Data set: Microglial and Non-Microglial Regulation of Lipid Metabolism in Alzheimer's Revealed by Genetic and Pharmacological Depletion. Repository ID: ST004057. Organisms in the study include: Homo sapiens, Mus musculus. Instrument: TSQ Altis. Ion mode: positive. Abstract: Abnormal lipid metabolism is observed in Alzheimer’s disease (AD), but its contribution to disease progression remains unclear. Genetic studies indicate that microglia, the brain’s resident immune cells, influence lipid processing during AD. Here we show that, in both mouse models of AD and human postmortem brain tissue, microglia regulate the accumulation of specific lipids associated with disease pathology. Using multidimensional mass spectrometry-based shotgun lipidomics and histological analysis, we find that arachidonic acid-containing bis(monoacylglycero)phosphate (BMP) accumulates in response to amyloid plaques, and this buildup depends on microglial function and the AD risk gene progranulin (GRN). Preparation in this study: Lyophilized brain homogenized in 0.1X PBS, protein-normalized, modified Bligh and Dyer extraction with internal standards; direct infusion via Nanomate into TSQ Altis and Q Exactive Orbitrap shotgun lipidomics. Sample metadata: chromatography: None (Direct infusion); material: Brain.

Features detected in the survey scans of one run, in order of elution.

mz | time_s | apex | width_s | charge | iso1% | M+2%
650.4 | 303 | 3.4e5 | 250 | - | - | -
634.1 | 303 | 3.3e5 | 253 | - | - | -
843.8 | 303 | 3.2e5 | 246 | - | - | -
966.9 | 303 | 3.1e5 | 6 | - | - | -
978.0 | 303 | 4.4e5 | 255 | - | - | -
617.8 | 303 | 4.3e5 | 258 | - | - | -
940.0 | 303 | 3.9e5 | 265 | - | - | -
979.8 | 303 | 3.8e5 | 251 | - | - | -
908.7 | 303 | 3.0e5 | 244 | - | - | -
724.9 | 304 | 4.3e5 | 10 | - | - | -
643.6 | 304 | 2.9e5 | 259 | - | - | -
993.7 | 305 | 4.3e5 | 301 | - | - | -
728.9 | 305 | 3.7e5 | 6 | - | - | -
636.5 | 305 | 3.3e5 | 246 | - | - | -
972.9 | 305 | 3.0e5 | 248 | - | - | -
895.7 | 306 | 4.2e5 | 11 | - | - | -
772.8 | 306 | 4.1e5 | 251 | - | - | -
616.9 | 306 | 3.6e5 | 6 | - | - | -
985.6 | 307 | 4.4e5 | 49 | - | - | -
653.3 | 307 | 4.1e5 | 296 | - | - | -
911.7 | 307 | 4.1e5 | 18 | - | - | -
938.9 | 307 | 4.0e5 | 10 | - | - | -
992.7 | 307 | 4.0e5 | 6 | - | - | -
974.7 | 307 | 3.9e5 | 6 | - | - | -
673.9 | 307 | 3.9e5 | 15 | - | - | -
999.3 | 307 | 3.9e5 | 6 | - | - | -
983.1 | 307 | 3.8e5 | 6 | - | - | -
861.9 | 307 | 3.6e5 | 13 | - | - | -
977.0 | 307 | 3.5e5 | 8 | - | - | -
961.8 | 307 | 3.4e5 | 8 | 1 | 81 | -
718.8 | 307 | 3.2e5 | 7 | - | - | -
890.8 | 307 | 2.9e5 | 4 | - | - | -
756.8 | 307 | 4.3e5 | 17 | - | - | -
883.5 | 307 | 4.1e5 | 13 | - | - | -
670.9 | 307 | 4.0e5 | 10 | - | - | -
612.1 | 307 | 3.8e5 | 9 | - | - | -
953.1 | 307 | 3.7e5 | 12 | - | - | -
955.7 | 307 | 3.7e5 | 18 | - | - | -
660.4 | 308 | 4.4e5 | 270 | - | - | -
958.2 | 308 | 4.4e5 | 16 | - | - | -
655.0 | 308 | 4.0e5 | 14 | - | - | -
979.3 | 308 | 3.9e5 | 28 | - | - | -
877.2 | 308 | 3.4e5 | 6 | - | - | -
629.8 | 308 | 2.7e5 | 4 | - | - | -
951.1 | 308 | 2.2e5 | 7 | - | - | -
610.1 | 309 | 3.7e5 | 8 | - | - | -
613.0 | 309 | 3.5e5 | 9 | - | - | -
887.3 | 309 | 3.2e5 | 6 | - | - | -
846.8 | 310 | 4.3e5 | 6 | - | - | -
705.8 | 310 | 3.9e5 | 15 | - | - | -
690.1 | 310 | 3.8e5 | 7 | - | - | -
716.2 | 310 | 3.2e5 | 8 | - | - | -
640.2 | 311 | 4.1e5 | 9 | - | - | -
917.3 | 311 | 4.1e5 | 258 | - | - | -
925.7 | 311 | 4.0e5 | 8 | - | - | -
874.0 | 311 | 3.4e5 | 9 | - | - | -
672.3 | 311 | 3.2e5 | 260 | - | - | -
665.2 | 311 | 3.8e5 | 6 | - | - | -
855.8 | 311 | 3.8e5 | 5 | - | - | -
983.7 | 311 | 3.7e5 | 262 | - | - | -
624.8 | 312 | 4.3e5 | 16 | - | - | -
698.0 | 312 | 3.9e5 | 14 | - | - | -
934.9 | 312 | 3.9e5 | 10 | - | - | -
964.4 | 313 | 4.4e5 | 265 | - | - | -
991.8 | 313 | 3.7e5 | 8 | - | - | -
701.9 | 313 | 3.3e5 | 8 | - | - | -
906.0 | 314 | 4.4e5 | 7 | - | - | -
971.0 | 314 | 3.5e5 | 7 | - | - | -
729.9 | 314 | 3.3e5 | 9 | - | - | -
615.9 | 315 | 4.1e5 | 14 | - | - | -
971.8 | 315 | 3.7e5 | 271 | - | - | -
988.0 | 315 | 3.6e5 | 10 | - | - | -
952.7 | 315 | 3.1e5 | 11 | - | - | -
875.1 | 315 | 3.0e5 | 13 | - | - | -
882.0 | 315 | 4.3e5 | 4 | - | - | -
902.1 | 315 | 4.1e5 | 6 | - | - | -
608.7 | 315 | 4.0e5 | 7 | - | - | -
717.9 | 315 | 3.8e5 | 11 | - | - | -
962.8 | 315 | 3.5e5 | 11 | - | - | -
656.9 | 315 | 3.5e5 | 22 | - | - | -
917.3 | 315 | 3.5e5 | 19 | - | - | -
981.0 | 315 | 2.8e5 | 5 | - | - | -
944.7 | 316 | 4.2e5 | 21 | - | - | -
973.8 | 316 | 4.1e5 | 6 | - | - | -
628.5 | 316 | 4.0e5 | 13 | - | - | -
854.8 | 316 | 3.9e5 | 10 | - | - | -
622.2 | 316 | 3.8e5 | 35 | - | - | -
702.6 | 316 | 3.4e5 | 16 | - | - | -
714.9 | 316 | 3.1e5 | 8 | - | - | -
947.9 | 317 | 4.4e5 | 280 | - | - | -
910.7 | 317 | 3.9e5 | 7 | - | - | -
672.0 | 317 | 3.5e5 | 11 | - | - | -
647.0 | 317 | 3.1e5 | 6 | - | - | -
662.8 | 318 | 4.3e5 | 14 | - | - | -
964.9 | 318 | 3.9e5 | 17 | - | - | -
882.9 | 318 | 3.9e5 | 13 | - | - | -
846.8 | 319 | 4.4e5 | 3 | - | - | -
704.4 | 319 | 4.3e5 | 6 | - | - | -
915.8 | 319 | 4.1e5 | 20 | - | - | -
604.1 | 319 | 3.9e5 | 18 | - | - | -
719.8 | 319 | 3.4e5 | 15 | - | - | -
634.0 | 319 | 3.2e5 | 13 | - | - | -
915.0 | 319 | 4.2e5 | 14 | - | - | -
899.9 | 319 | 4.1e5 | 5 | - | - | -
879.8 | 319 | 3.9e5 | 6 | - | - | -
665.8 | 319 | 3.8e5 | 17 | - | - | -
995.8 | 319 | 3.3e5 | 5 | - | - | -
684.2 | 320 | 3.8e5 | 18 | - | - | -
968.3 | 320 | 3.8e5 | 15 | - | - | -
927.3 | 320 | 3.8e5 | 263 | - | - | -
982.0 | 320 | 3.1e5 | 6 | - | - | -
940.8 | 321 | 4.2e5 | 20 | - | - | -
967.8 | 321 | 4.0e5 | 21 | - | - | -
671.7 | 321 | 3.5e5 | 5 | - | - | -
979.9 | 321 | 3.5e5 | 13 | - | - | -
999.2 | 322 | 4.2e5 | 7 | - | - | -
939.4 | 322 | 4.2e5 | 269 | - | - | -
950.6 | 322 | 4.2e5 | 20 | - | - | -
976.6 | 322 | 4.0e5 | 14 | - | - | -
904.1 | 322 | 3.8e5 | 14 | - | - | -
959.6 | 322 | 3.3e5 | 21 | - | - | -
956.0 | 322 | 3.2e5 | 5 | - | - | -
661.4 | 322 | 2.7e5 | 6 | - | - | -
676.7 | 323 | 4.4e5 | 18 | - | - | -
678.4 | 323 | 4.4e5 | 21 | - | - | -
879.0 | 323 | 4.2e5 | 11 | - | - | -
826.9 | 323 | 3.4e5 | 21 | - | - | -
672.5 | 323 | 3.1e5 | 13 | - | - | -
974.8 | 323 | 2.9e5 | 7 | - | - | -
687.1 | 323 | 2.9e5 | 6 | - | - | -
734.0 | 323 | 4.3e5 | 8 | - | - | -
777.7 | 323 | 4.3e5 | 6 | - | - | -
704.0 | 323 | 3.9e5 | 25 | - | - | -
886.9 | 323 | 2.6e5 | 10 | - | - | -
995.3 | 324 | 4.4e5 | 277 | - | - | -
630.9 | 324 | 4.3e5 | 6 | - | - | -
908.2 | 324 | 4.2e5 | 16 | - | - | -
987.2 | 324 | 4.0e5 | 13 | - | - | -
968.9 | 324 | 3.9e5 | 19 | - | - | -
727.2 | 324 | 3.8e5 | 278 | - | - | -
688.3 | 324 | 3.8e5 | 18 | - | - | -
985.1 | 324 | 3.7e5 | 27 | - | - | -
980.8 | 324 | 3.5e5 | 6 | - | - | -
718.7 | 324 | 3.2e5 | 22 | - | - | -
875.3 | 325 | 4.4e5 | 6 | - | - | -
632.9 | 325 | 4.4e5 | 7 | - | - | -
610.3 | 325 | 4.2e5 | 19 | - | - | -
865.3 | 325 | 4.1e5 | 15 | - | - | -
644.4 | 325 | 3.8e5 | 26 | - | - | -
729.4 | 326 | 4.3e5 | 273 | - | - | -
668.2 | 326 | 4.0e5 | 10 | - | - | -
925.4 | 326 | 4.0e5 | 13 | - | - | -
721.6 | 326 | 3.7e5 | 9 | - | - | -
919.2 | 326 | 3.1e5 | 8 | - | - | -
670.8 | 327 | 4.4e5 | 8 | - | - | -
937.9 | 327 | 4.3e5 | 26 | - | - | -
701.8 | 327 | 4.1e5 | 12 | - | - | -
889.1 | 327 | 3.5e5 | 16 | - | - | -
608.5 | 327 | 2.4e5 | 6 | - | - | -
747.9 | 327 | 4.3e5 | 10 | - | - | -
600.8 | 327 | 3.6e5 | 7 | - | - | -
942.0 | 327 | 3.2e5 | 8 | - | - | -
956.2 | 328 | 4.4e5 | 25 | - | - | -
970.3 | 328 | 4.3e5 | 21 | - | - | -
622.9 | 328 | 4.2e5 | 13 | - | - | -
685.9 | 328 | 3.8e5 | 18 | - | - | -
873.0 | 328 | 3.8e5 | 11 | - | - | -
977.6 | 328 | 3.5e5 | 6 | - | - | -
652.6 | 328 | 3.4e5 | 5 | - | - | -
919.8 | 328 | 3.1e5 | 7 | - | - | -
959.4 | 329 | 4.2e5 | 276 | - | - | -
662.3 | 329 | 4.0e5 | 52 | - | - | -
994.8 | 329 | 3.9e5 | 27 | - | - | -
637.9 | 330 | 4.0e5 | 3 | - | - | -
613.9 | 330 | 3.9e5 | 6 | - | - | -
732.0 | 330 | 3.9e5 | 17 | - | - | -
703.1 | 330 | 3.8e5 | 21 | - | - | -
616.1 | 330 | 3.8e5 | 14 | - | - | -
968.9 | 330 | 3.7e5 | 5 | - | - | -
607.6 | 330 | 3.6e5 | 8 | - | - | -
905.0 | 330 | 2.9e5 | 6 | - | - | -
716.4 | 331 | 4.3e5 | 56 | - | - | -
707.7 | 331 | 4.1e5 | 8 | - | - | -
640.0 | 331 | 3.9e5 | 18 | - | - | -
763.2 | 331 | 3.7e5 | 7 | - | - | -
973.2 | 331 | 3.5e5 | 17 | - | - | -
609.9 | 331 | 3.3e5 | 8 | - | - | -
931.6 | 331 | 4.1e5 | 13 | - | - | -
997.1 | 331 | 3.3e5 | 9 | - | - | -
888.8 | 331 | 3.0e5 | 11 | - | - | -
736.7 | 332 | 3.9e5 | 6 | - | - | -
982.7 | 332 | 3.9e5 | 7 | - | - | -
978.0 | 332 | 3.8e5 | 6 | - | - | -
920.7 | 332 | 3.7e5 | 6 | - | - | -
635.6 | 332 | 3.4e5 | 9 | - | - | -
887.1 | 332 | 3.3e5 | 9 | - | - | -
758.2 | 333 | 4.3e5 | 5 | - | - | -
935.7 | 333 | 4.2e5 | 12 | - | - | -
967.6 | 333 | 4.1e5 | 14 | - | - | -
881.6 | 333 | 4.0e5 | 3 | - | - | -
964.1 | 333 | 3.6e5 | 13 | - | - | -
717.9 | 333 | 3.4e5 | 7 | - | - | -
883.7 | 334 | 4.4e5 | 21 | - | - | -
942.3 | 334 | 4.2e5 | 32 | - | - | -
614.5 | 334 | 4.1e5 | 279 | - | - | -
823.0 | 334 | 3.9e5 | 12 | - | - | -
650.0 | 334 | 3.5e5 | 8 | - | - | -
619.9 | 334 | 3.2e5 | 7 | - | - | -
859.0 | 335 | 4.1e5 | 13 | - | - | -
971.5 | 335 | 3.6e5 | 14 | - | - | -
728.1 | 335 | 3.2e5 | 11 | - | - | -
634.1 | 335 | 4.4e5 | 25 | - | - | -
697.0 | 335 | 4.2e5 | 12 | - | - | -
953.0 | 335 | 4.2e5 | 4 | - | - | -
687.7 | 335 | 4.1e5 | 11 | - | - | -
704.7 | 335 | 3.9e5 | 11 | - | - | -
730.2 | 335 | 3.6e5 | 4 | - | - | -
959.1 | 335 | 3.6e5 | 7 | - | - | -
951.0 | 335 | 3.5e5 | 27 | - | - | -
946.0 | 336 | 4.0e5 | 11 | 1 | 79 | -
983.8 | 336 | 4.0e5 | 13 | - | - | -
663.8 | 336 | 3.4e5 | 9 | - | - | -
926.0 | 336 | 3.0e5 | 5 | - | - | -
618.0 | 337 | 4.4e5 | 35 | - | - | -
962.8 | 337 | 4.2e5 | 28 | 1 | 86 | -
857.7 | 337 | 4.1e5 | 19 | - | - | -
677.8 | 337 | 4.0e5 | 38 | - | - | -
992.7 | 338 | 4.4e5 | 21 | - | - | -
939.4 | 338 | 4.2e5 | 39 | - | - | -
989.9 | 338 | 4.1e5 | 6 | - | - | -
991.7 | 338 | 4.0e5 | 12 | - | - | -
917.2 | 338 | 4.0e5 | 15 | - | - | -
659.9 | 338 | 3.9e5 | 8 | - | - | -
616.4 | 338 | 3.9e5 | 10 | - | - | -
644.8 | 338 | 3.7e5 | 5 | - | - | -
655.7 | 338 | 3.3e5 | 18 | - | - | -
627.8 | 338 | 3.2e5 | 6 | - | - | -
610.3 | 339 | 4.4e5 | 24 | - | - | -
643.7 | 339 | 4.3e5 | 26 | - | - | -
932.6 | 339 | 3.9e5 | 13 | - | - | -
648.0 | 339 | 3.6e5 | 7 | - | - | -
956.7 | 339 | 3.5e5 | 20 | - | - | -
743.9 | 339 | 3.5e5 | 20 | - | - | -
914.7 | 339 | 4.2e5 | 36 | - | - | -
868.8 | 339 | 3.9e5 | 18 | - | - | -
923.0 | 339 | 3.7e5 | 17 | 1 | 90 | -
916.1 | 340 | 4.3e5 | 10 | - | - | -
925.5 | 340 | 4.2e5 | 15 | - | - | -
953.5 | 340 | 4.2e5 | 306 | - | - | -
898.9 | 340 | 3.6e5 | 8 | - | - | -
606.5 | 340 | 3.1e5 | 6 | - | - | -
965.7 | 340 | 2.6e5 | 8 | - | - | -
843.6 | 341 | 4.4e5 | 44 | - | - | -
900.2 | 341 | 4.1e5 | 9 | - | - | -
935.0 | 341 | 3.9e5 | 6 | 1 | 82 | -
644.2 | 341 | 3.6e5 | 18 | - | - | -
771.8 | 341 | 3.4e5 | 10 | - | - | -
715.0 | 341 | 3.4e5 | 15 | - | - | -
628.3 | 342 | 4.4e5 | 31 | - | - | -
745.5 | 342 | 4.3e5 | 44 | - | - | -
957.1 | 342 | 4.0e5 | 10 | - | - | -
979.1 | 342 | 4.0e5 | 11 | - | - | -
977.2 | 342 | 3.9e5 | 9 | - | - | -
970.6 | 342 | 3.8e5 | 21 | - | - | -
613.9 | 342 | 3.8e5 | 9 | - | - | -
911.0 | 342 | 3.6e5 | 15 | - | - | -
690.1 | 342 | 3.5e5 | 16 | - | - | -
983.1 | 343 | 4.2e5 | 10 | - | - | -
842.1 | 343 | 3.9e5 | 10 | - | - | -
843.0 | 343 | 3.4e5 | 21 | - | - | -
718.6 | 343 | 3.3e5 | 11 | - | - | -
993.2 | 343 | 4.4e5 | 16 | 1 | 90 | -
646.7 | 343 | 4.3e5 | 6 | - | - | -
929.1 | 343 | 4.1e5 | 7 | - | - | -
921.6 | 343 | 4.1e5 | 19 | - | - | -
636.0 | 343 | 3.9e5 | 14 | - | - | -
975.5 | 343 | 3.7e5 | 20 | - | - | -
601.8 | 343 | 3.5e5 | 6 | - | - | -
903.0 | 343 | 3.5e5 | 7 | - | - | -
785.9 | 343 | 3.3e5 | 13 | - | - | -
861.5 | 344 | 4.1e5 | 6 | - | - | -
963.8 | 344 | 4.1e5 | 6 | - | - | -
720.5 | 344 | 4.0e5 | 51 | - | - | -
616.1 | 344 | 4.0e5 | 17 | - | - | -
959.4 | 344 | 3.9e5 | 22 | - | - | -
972.2 | 344 | 3.8e5 | 26 | - | - | -
623.9 | 344 | 3.1e5 | 7 | - | - | -
658.0 | 345 | 4.0e5 | 21 | - | - | -
985.2 | 345 | 3.8e5 | 6 | - | - | -
723.9 | 345 | 3.8e5 | 14 | - | - | -
860.8 | 345 | 3.6e5 | 4 | - | - | -
980.8 | 345 | 3.4e5 | 6 | - | - | -
942.2 | 346 | 4.2e5 | 29 | - | - | -
956.6 | 346 | 4.1e5 | 6 | - | - | -
650.4 | 346 | 4.0e5 | 51 | - | - | -
621.8 | 346 | 3.9e5 | 25 | - | - | -
716.9 | 346 | 3.4e5 | 13 | - | - | -
671.6 | 346 | 3.2e5 | 12 | - | - | -
731.5 | 347 | 4.4e5 | 29 | - | - | -
686.4 | 347 | 4.3e5 | 68 | - | - | -
974.2 | 347 | 4.3e5 | 22 | - | - | -
906.6 | 347 | 4.1e5 | 22 | - | - | -
725.9 | 347 | 3.8e5 | 20 | - | - | -
940.1 | 347 | 4.2e5 | 10 | - | - | -
775.0 | 347 | 3.9e5 | 10 | - | - | -
759.0 | 347 | 3.6e5 | 10 | - | - | -
687.9 | 347 | 3.6e5 | 10 | - | - | -
829.8 | 347 | 3.5e5 | 14 | - | - | -
990.8 | 347 | 3.2e5 | 10 | - | - | -
705.9 | 347 | 3.2e5 | 12 | - | - | -
959.1 | 347 | 3.2e5 | 4 | - | - | -
706.8 | 347 | 2.9e5 | 9 | - | - | -
932.1 | 348 | 4.4e5 | 26 | - | - | -
968.2 | 348 | 4.2e5 | 21 | - | - | -
889.9 | 348 | 3.9e5 | 6 | - | - | -
721.0 | 348 | 3.8e5 | 19 | - | - | -
996.5 | 348 | 3.8e5 | 5 | - | - | -
858.1 | 348 | 3.7e5 | 5 | - | - | -
882.9 | 348 | 3.5e5 | 8 | - | - | -
709.8 | 348 | 2.8e5 | 6 | - | - | -
676.3 | 349 | 4.4e5 | 42 | - | - | -
876.1 | 349 | 4.2e5 | 7 | - | - | -
997.0 | 349 | 4.1e5 | 28 | - | - | -
715.9 | 349 | 4.0e5 | 33 | - | - | -
746.1 | 349 | 3.7e5 | 10 | - | - | -
726.8 | 349 | 2.8e5 | 4 | - | - | -
612.9 | 350 | 4.2e5 | 4 | - | - | -
732.3 | 350 | 4.1e5 | 25 | - | - | -
728.3 | 350 | 4.0e5 | 8 | - | - | -
845.0 | 350 | 3.9e5 | 12 | - | - | -
960.1 | 350 | 3.7e5 | 6 | - | - | -
650.1 | 350 | 3.5e5 | 5 | - | - | -
937.8 | 351 | 4.0e5 | 10 | - | - | -
912.0 | 351 | 3.4e5 | 12 | - | - | -
925.1 | 351 | 3.3e5 | 6 | - | - | -
971.2 | 351 | 2.9e5 | 10 | - | - | -
870.0 | 352 | 4.4e5 | 7 | - | - | -
998.0 | 352 | 4.3e5 | 10 | - | - | -
875.3 | 352 | 4.2e5 | 10 | - | - | -
984.3 | 352 | 4.2e5 | 40 | - | - | -
644.7 | 352 | 4.2e5 | 10 | - | - | -
662.7 | 352 | 4.2e5 | 10 | - | - | -
705.5 | 352 | 4.0e5 | 29 | - | - | -
988.7 | 352 | 4.3e5 | 43 | - | - | -
957.3 | 352 | 4.0e5 | 28 | - | - | -
983.4 | 352 | 3.9e5 | 26 | - | - | -
926.1 | 352 | 3.8e5 | 25 | - | - | -
926.9 | 352 | 3.6e5 | 20 | - | - | -
995.5 | 352 | 3.5e5 | 11 | - | - | -
687.3 | 353 | 4.2e5 | 10 | - | - | -
858.9 | 353 | 4.1e5 | 12 | 1 | 82 | -
715.1 | 353 | 3.9e5 | 5 | - | - | -
668.5 | 353 | 3.9e5 | 45 | - | - | -
702.1 | 353 | 3.6e5 | 16 | - | - | -
986.1 | 353 | 3.5e5 | 30 | - | - | -
907.7 | 353 | 3.4e5 | 6 | - | - | -
853.7 | 353 | 2.9e5 | 3 | - | - | -
611.9 | 354 | 4.1e5 | 8 | - | - | -
785.9 | 354 | 3.9e5 | 5 | - | - | -
639.6 | 354 | 3.8e5 | 6 | - | - | -
913.0 | 354 | 3.7e5 | 12 | - | - | -
888.1 | 354 | 3.1e5 | 7 | - | - | -
891.2 | 355 | 3.6e5 | 5 | - | - | -
678.2 | 356 | 4.1e5 | 11 | - | - | -
919.1 | 356 | 4.0e5 | 26 | - | - | -
704.8 | 356 | 3.7e5 | 8 | - | - | -
712.9 | 356 | 3.7e5 | 10 | - | - | -
883.9 | 356 | 2.3e5 | 10 | - | - | -
898.8 | 356 | 4.0e5 | 9 | - | - | -
903.9 | 356 | 3.8e5 | 6 | - | - | -
622.3 | 356 | 3.7e5 | 13 | - | - | -
925.4 | 357 | 4.4e5 | 40 | - | - | -
749.0 | 357 | 4.4e5 | 22 | - | - | -
626.1 | 357 | 4.3e5 | 16 | - | - | -
633.0 | 357 | 4.0e5 | 36 | - | - | -
916.3 | 358 | 4.4e5 | 12 | - | - | -
970.2 | 358 | 4.4e5 | 15 | - | - | -
665.1 | 359 | 4.2e5 | 10 | - | - | -
704.0 | 359 | 3.6e5 | 6 | - | - | -
727.7 | 359 | 3.3e5 | 5 | - | - | -
988.2 | 360 | 4.2e5 | 14 | - | - | -
900.1 | 360 | 4.0e5 | 6 | 1 | 87 | -
731.6 | 360 | 3.6e5 | 17 | - | - | -
975.3 | 360 | 4.3e5 | 26 | - | - | -
744.8 | 360 | 4.3e5 | 30 | - | - | -
862.7 | 360 | 4.2e5 | 5 | - | - | -
934.0 | 360 | 3.6e5 | 5 | - | - | -
887.5 | 361 | 4.2e5 | 50 | - | - | -
654.8 | 361 | 4.1e5 | 10 | - | - | -
992.5 | 361 | 3.7e5 | 25 | - | - | -
715.6 | 361 | 3.6e5 | 7 | - | - | -
965.7 | 361 | 2.9e5 | 5 | - | - | -
677.6 | 362 | 4.4e5 | 24 | - | - | -
772.9 | 362 | 3.9e5 | 6 | - | - | -
958.0 | 362 | 3.4e5 | 14 | - | - | -
965.4 | 363 | 4.4e5 | 74 | - | - | -
828.9 | 363 | 4.0e5 | 6 | - | - | -
969.7 | 363 | 3.9e5 | 14 | - | - | -
980.0 | 363 | 3.9e5 | 23 | - | - | -
888.2 | 363 | 3.7e5 | 6 | - | - | -
